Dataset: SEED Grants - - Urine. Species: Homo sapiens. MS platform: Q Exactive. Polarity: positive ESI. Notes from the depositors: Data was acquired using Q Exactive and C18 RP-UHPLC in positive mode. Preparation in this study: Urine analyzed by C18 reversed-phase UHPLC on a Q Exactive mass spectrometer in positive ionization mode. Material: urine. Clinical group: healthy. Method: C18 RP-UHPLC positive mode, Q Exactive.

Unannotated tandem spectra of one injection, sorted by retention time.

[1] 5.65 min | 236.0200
177.030 [100]
152.974 [88]
170.984 [60]
135.008 [53]
116.997 [50]
159.019 [48]
170.944 [37]
98.986 [35]
194.996 [20]
83.022 [17]
152.933 [13]
134.963 [11]
195.040 [11]
172.977 [10]
172.943 [9]
213.006 [7]
153.018 [7]
111.044 [6]
74.931 [4]
56.965 [3]
218.081 [3]
175.990 [3]

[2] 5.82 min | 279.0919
279.092 [100]
149.023 [28]
204.044 [17]
219.057 [15]
124.087 [13]
185.074 [13]
165.091 [12]
156.012 [10]
246.928 [8]
73.091 [7]
156.888 [7]
116.998 [6]
62.045 [6]

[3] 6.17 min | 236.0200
177.029 [100]
152.974 [83]
170.984 [68]
116.997 [57]
135.008 [54]
98.986 [47]
159.019 [45]
170.944 [32]
194.996 [15]
83.022 [14]
152.933 [11]
134.963 [11]
195.040 [10]
74.931 [10]
213.006 [9]
111.044 [7]
153.019 [6]
200.045 [4]
172.943 [4]
172.977 [4]
56.965 [4]
176.070 [3]

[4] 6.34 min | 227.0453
163.003 [100]
84.960 [42]
144.992 [28]
135.008 [16]
116.997 [15]
161.970 [13]
181.013 [13]
98.986 [10]
114.066 [10]
117.980 [10]
102.970 [9]
119.997 [5]
186.019 [5]
101.986 [5]
100.112 [4]
163.965 [4]
119.975 [4]
120.981 [4]
116.972 [4]
114.956 [4]
86.096 [3]
132.967 [2]

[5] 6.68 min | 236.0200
177.029 [100]
152.974 [86]
116.997 [59]
170.984 [57]
135.008 [56]
98.986 [42]
170.945 [41]
159.019 [40]
83.022 [20]
172.943 [16]
194.996 [16]
152.935 [13]
134.963 [12]
74.931 [10]
195.040 [9]
172.977 [8]
213.006 [8]
177.053 [3]
134.024 [3]
154.932 [3]
111.044 [3]
193.960 [3]

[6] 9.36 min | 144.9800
121.966 [100]
62.929 [17]
103.955 [10]
144.982 [6]
98.096 [3]

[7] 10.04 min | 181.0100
105.033 [100]
106.037 [12]
116.972 [12]
139.988 [7]
95.049 [6]
135.055 [6]

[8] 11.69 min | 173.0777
173.079 [100]
91.029 [9]
132.055 [8]
108.042 [7]
92.037 [7]
86.096 [4]
59.061 [3]

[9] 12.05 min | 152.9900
111.968 [100]
70.942 [57]
129.979 [48]
88.004 [25]
77.013 [24]
88.952 [20]
89.002 [15]
97.009 [14]
71.940 [14]
112.966 [13]
98.007 [13]
113.964 [8]
86.018 [8]
100.029 [7]
100.014 [7]
68.008 [7]
115.964 [6]
110.060 [6]
136.039 [6]
56.965 [6]
61.040 [6]
130.977 [5]

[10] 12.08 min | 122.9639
79.018 [100]
88.023 [42]
56.965 [31]
70.013 [16]

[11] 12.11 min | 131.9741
88.004 [100]
77.013 [72]
89.002 [46]
97.009 [43]
87.004 [26]
113.964 [26]
72.937 [25]
68.008 [25]
115.964 [24]
98.007 [20]
56.965 [15]
86.018 [14]
131.974 [13]
61.040 [12]
117.959 [10]
90.948 [9]
100.029 [5]
99.013 [5]
116.972 [5]
86.096 [4]
114.965 [4]
89.023 [3]

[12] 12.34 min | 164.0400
141.025 [100]
84.960 [47]
164.041 [39]
135.007 [20]
102.970 [14]
139.982 [12]
116.997 [12]
118.968 [8]
61.040 [8]
139.029 [8]
140.972 [8]
120.981 [7]
116.966 [7]
119.975 [6]
98.987 [6]
100.076 [5]
113.964 [5]
132.969 [4]
56.965 [4]
147.045 [4]
69.034 [3]
93.959 [3]
